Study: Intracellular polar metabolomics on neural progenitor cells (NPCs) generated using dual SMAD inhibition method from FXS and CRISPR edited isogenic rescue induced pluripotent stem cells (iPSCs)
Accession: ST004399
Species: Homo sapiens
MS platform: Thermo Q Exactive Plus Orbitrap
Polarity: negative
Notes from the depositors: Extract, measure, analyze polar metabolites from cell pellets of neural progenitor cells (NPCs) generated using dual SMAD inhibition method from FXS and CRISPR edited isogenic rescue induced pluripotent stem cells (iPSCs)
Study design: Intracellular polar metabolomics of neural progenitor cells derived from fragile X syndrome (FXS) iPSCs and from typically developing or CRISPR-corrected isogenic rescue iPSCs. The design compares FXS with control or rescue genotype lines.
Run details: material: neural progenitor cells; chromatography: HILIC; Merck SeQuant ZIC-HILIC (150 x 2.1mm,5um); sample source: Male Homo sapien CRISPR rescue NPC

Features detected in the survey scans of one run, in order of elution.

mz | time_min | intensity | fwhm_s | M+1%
218.068 | 5.25 | 7.3e4 | 9 | -
391.909 | 5.27 | 1.8e5 | 10 | 27
314.930 | 5.27 | 1.4e5 | 7 | -
135.019 | 5.27 | 1.2e5 | 17 | -
126.018 | 5.27 | 1.0e5 | 7 | -
313.931 | 5.30 | 7.8e5 | 10 | -
90.970 | 5.30 | 1.6e5 | 61 | -
100.984 | 5.30 | 1.1e5 | 64 | -
315.928 | 5.30 | 8.3e4 | 10 | -
235.953 | 5.32 | 7.3e5 | 11 | -
236.005 | 5.32 | 1.1e5 | 7 | -
133.051 | 5.34 | 8.5e5 | 9 | -
103.039 | 5.34 | 3.0e5 | 31 | -
120.019 | 5.34 | 2.3e5 | 21 | -
118.003 | 5.34 | 1.6e5 | 17 | -
162.030 | 5.34 | 1.4e5 | 20 | -
140.045 | 5.34 | 1.3e5 | 17 | -
115.029 | 5.34 | 1.3e5 | 9 | -
114.935 | 5.34 | 1.2e5 | 11 | -
176.082 | 5.34 | 1.2e5 | 13 | -
108.032 | 5.34 | 1.2e5 | 9 | -
115.014 | 5.34 | 1.2e5 | 7 | -
181.071 | 5.34 | 1.1e5 | 20 | -
212.057 | 5.34 | 1.1e5 | 16 | -
218.068 | 5.34 | 1.0e5 | 10 | -
215.093 | 5.34 | 9.6e4 | 13 | -
117.045 | 5.34 | 9.2e4 | 7 | -
179.034 | 5.34 | 8.4e4 | 9 | -
187.073 | 5.34 | 8.2e4 | 6 | -
322.069 | 5.35 | 3.6e5 | 9 | 8
169.051 | 5.37 | 1.6e5 | 13 | -
151.061 | 5.37 | 1.2e5 | 17 | -
116.070 | 5.37 | 1.0e5 | 26 | -
213.078 | 5.37 | 9.6e4 | 13 | -
136.998 | 5.37 | 8.8e4 | 16 | -
567.012 | 5.37 | 8.6e4 | 7 | 26
404.105 | 5.37 | 8.0e4 | 11 | -
489.034 | 5.37 | 4.9e5 | 5 | 22
209.948 | 5.39 | 7.8e5 | 7 | -
181.050 | 5.39 | 8.4e4 | 10 | -
419.043 | 5.40 | 7.2e4 | 6 | -
180.033 | 5.42 | 3.1e5 | 6 | -
114.026 | 5.42 | 8.1e4 | 6 | -
152.082 | 5.42 | 7.2e4 | 9 | -
338.043 | 5.42 | 1.2e5 | 6 | -
80.964 | 5.44 | 8.1e5 | 11 | -
79.954 | 5.44 | 5.3e5 | 6 | -
116.024 | 5.44 | 3.1e5 | 19 | -
155.035 | 5.44 | 2.1e5 | 11 | -
89.036 | 5.44 | 2.0e5 | 128 | -
142.040 | 5.44 | 2.0e5 | 27 | -
230.104 | 5.44 | 1.8e5 | 11 | -
182.046 | 5.44 | 1.6e5 | 16 | -
188.093 | 5.44 | 1.4e5 | 13 | -
230.068 | 5.44 | 1.4e5 | 7 | -
251.105 | 5.44 | 1.4e5 | 8 | -
203.057 | 5.44 | 1.3e5 | 19 | -
269.116 | 5.44 | 9.5e4 | 5 | -
110.071 | 5.44 | 8.4e4 | 7 | -
207.088 | 5.44 | 7.2e4 | 7 | -
237.053 | 5.46 | 2.8e5 | 5 | -
154.061 | 5.46 | 1.4e5 | 9 | -
140.071 | 5.46 | 8.7e4 | 14 | -
133.051 | 5.51 | 8.5e5 | 6 | -
79.953 | 5.51 | 2.9e5 | 6 | -
149.035 | 5.51 | 1.3e5 | 14 | -
82.945 | 5.51 | 1.0e5 | 49 | -
237.043 | 5.51 | 2.1e5 | 8 | -
337.017 | 5.51 | 8.1e4 | 8 | -
237.057 | 5.53 | 7.4e5 | 4 | -
237.068 | 5.53 | 6.7e5 | 4 | -
237.129 | 5.53 | 5.9e5 | 7 | -
237.143 | 5.53 | 1.3e5 | 6 | -
260.077 | 5.53 | 1.1e5 | 16 | -
105.018 | 5.53 | 9.7e4 | 6 | -
171.102 | 5.53 | 8.6e4 | 8 | -
237.150 | 5.54 | 1.1e5 | 6 | -
237.052 | 5.56 | 5.7e5 | 4 | -
93.970 | 5.56 | 1.6e5 | 10 | -
335.068 | 5.56 | 7.6e4 | 8 | -
105.045 | 5.58 | 8.6e5 | 11 | -
108.019 | 5.58 | 5.8e5 | 7 | -
99.019 | 5.58 | 5.0e5 | 6 | -
213.089 | 5.58 | 4.3e5 | 7 | -
210.078 | 5.58 | 3.9e5 | 6 | -
138.066 | 5.58 | 3.9e5 | 8 | -
266.089 | 5.58 | 3.8e5 | 18 | -
184.062 | 5.58 | 3.6e5 | 6 | -
119.024 | 5.58 | 3.6e5 | 6 | -
158.046 | 5.58 | 3.5e5 | 8 | -
173.046 | 5.58 | 3.3e5 | 7 | -
146.035 | 5.58 | 3.2e5 | 8 | -
196.062 | 5.58 | 2.7e5 | 7 | -
97.039 | 5.58 | 2.6e5 | 8 | -
713.290 | 5.58 | 2.1e5 | 10 | -
193.064 | 5.58 | 2.1e5 | 11 | -
162.077 | 5.58 | 2.1e5 | 8 | -
152.045 | 5.58 | 2.1e5 | 26 | -
214.073 | 5.58 | 2.0e5 | 6 | -
97.180 | 5.58 | 1.7e5 | 18 | -
243.099 | 5.58 | 1.6e5 | 4 | -
428.106 | 5.58 | 1.5e5 | 22 | -
147.055 | 5.58 | 1.5e5 | 6 | -
191.093 | 5.58 | 1.4e5 | 7 | -
241.085 | 5.58 | 1.4e5 | 7 | -
205.159 | 5.58 | 1.1e5 | 6 | -
146.045 | 5.58 | 9.3e4 | 6 | -
225.089 | 5.58 | 2.9e5 | 8 | -
253.086 | 5.58 | 2.3e5 | 4 | -
251.070 | 5.58 | 2.1e5 | 7 | -
228.088 | 5.58 | 2.1e5 | 7 | -
223.073 | 5.58 | 1.3e5 | 4 | -
172.062 | 5.60 | 6.2e5 | 6 | -
95.024 | 5.60 | 5.8e5 | 7 | -
173.082 | 5.60 | 5.5e5 | 6 | -
187.062 | 5.60 | 5.0e5 | 7 | -
116.024 | 5.60 | 4.3e5 | 6 | -
448.180 | 5.60 | 3.9e5 | 23 | -
190.073 | 5.60 | 3.9e5 | 6 | -
123.019 | 5.60 | 3.7e5 | 4 | -
164.046 | 5.60 | 3.6e5 | 6 | -
120.019 | 5.60 | 3.0e5 | 6 | -
277.071 | 5.60 | 3.0e5 | 20 | -
185.082 | 5.60 | 2.8e5 | 6 | -
165.077 | 5.60 | 2.8e5 | 6 | -
133.040 | 5.60 | 2.6e5 | 6 | -
183.067 | 5.60 | 2.6e5 | 8 | -
96.008 | 5.60 | 2.6e5 | 31 | -
200.093 | 5.60 | 2.5e5 | 7 | -
211.073 | 5.60 | 2.3e5 | 4 | -
89.013 | 5.60 | 2.3e5 | 7 | -
174.066 | 5.60 | 2.2e5 | 6 | -
119.060 | 5.60 | 2.1e5 | 6 | -
212.094 | 5.60 | 2.0e5 | 6 | -
230.104 | 5.60 | 1.7e5 | 4 | -
293.049 | 5.60 | 1.6e5 | 16 | -
199.073 | 5.60 | 1.5e5 | 7 | -
113.034 | 5.60 | 1.3e5 | 7 | -
226.074 | 5.60 | 8.3e4 | 4 | -
475.162 | 5.61 | 1.4e5 | 6 | -
514.149 | 5.61 | 1.0e5 | 13 | -
236.973 | 5.63 | 6.9e5 | 9 | -
237.111 | 5.63 | 5.7e5 | 17 | -
237.053 | 5.63 | 5.4e5 | 4 | -
237.126 | 5.63 | 5.3e5 | 8 | -
237.068 | 5.63 | 4.6e5 | 4 | -
237.133 | 5.63 | 4.0e5 | 7 | -
237.118 | 5.63 | 3.6e5 | 14 | -
123.044 | 5.63 | 2.2e5 | 114 | -
267.073 | 5.63 | 1.7e5 | 13 | -
155.009 | 5.63 | 1.6e5 | 17 | -
237.064 | 5.63 | 6.1e5 | 6 | -
236.977 | 5.63 | 5.8e5 | 7 | -
240.084 | 5.63 | 1.4e5 | 15 | -
436.178 | 5.63 | 8.3e4 | 4 | -
237.114 | 5.65 | 5.9e5 | 15 | -
93.970 | 5.65 | 1.7e5 | 11 | -
446.127 | 5.67 | 2.5e5 | 12 | -
111.044 | 5.67 | 9.5e4 | 6 | -
237.142 | 5.68 | 2.5e5 | 4 | -
237.043 | 5.68 | 2.2e5 | 3 | -
427.103 | 5.70 | 7.4e5 | 25 | -
93.033 | 5.70 | 6.5e5 | 408 | -
237.056 | 5.70 | 3.9e5 | 7 | -
138.055 | 5.70 | 1.2e5 | 82 | -
323.098 | 5.70 | 7.5e4 | 22 | -
120.065 | 5.72 | 6.3e5 | 34 | -
79.956 | 5.72 | 2.5e5 | 14 | -
456.202 | 5.72 | 1.8e5 | 6 | -
121.028 | 5.72 | 1.7e5 | 7 | -
137.023 | 5.72 | 1.0e5 | 26 | -
92.974 | 5.72 | 9.6e4 | 8 | -
260.077 | 5.72 | 7.5e4 | 13 | -
237.205 | 5.74 | 2.0e5 | 7 | -
412.111 | 5.74 | 1.9e5 | 11 | -
80.964 | 5.77 | 7.5e5 | 26 | -
133.051 | 5.77 | 7.3e5 | 6 | -
513.146 | 5.77 | 5.5e5 | 28 | 14
135.030 | 5.77 | 2.4e5 | 10 | -
164.082 | 5.77 | 2.3e5 | 29 | -
208.028 | 5.77 | 1.9e5 | 17 | -
74.992 | 5.77 | 1.3e5 | 6 | -
122.071 | 5.77 | 1.3e5 | 4 | -
223.073 | 5.77 | 1.2e5 | 6 | -
431.125 | 5.77 | 1.2e5 | 9 | -
97.003 | 5.77 | 1.0e5 | 9 | -
275.047 | 5.77 | 2.1e5 | 20 | -
425.171 | 5.77 | 1.3e5 | 10 | -
428.134 | 5.80 | 2.3e5 | 12 | -
447.130 | 5.80 | 1.6e5 | 14 | -
203.082 | 5.82 | 6.1e5 | 14 | -
302.052 | 5.82 | 3.9e5 | 7 | 12
132.038 | 5.82 | 9.0e4 | 13 | -
136.990 | 5.82 | 8.3e4 | 6 | -
579.208 | 5.82 | 5.3e5 | 9 | 18
499.168 | 5.82 | 1.3e5 | 10 | -
75.007 | 5.84 | 8.3e5 | 20 | -
187.072 | 5.84 | 5.3e5 | 14 | -
94.976 | 5.84 | 1.2e5 | 6 | -
315.069 | 5.84 | 1.1e5 | 13 | -
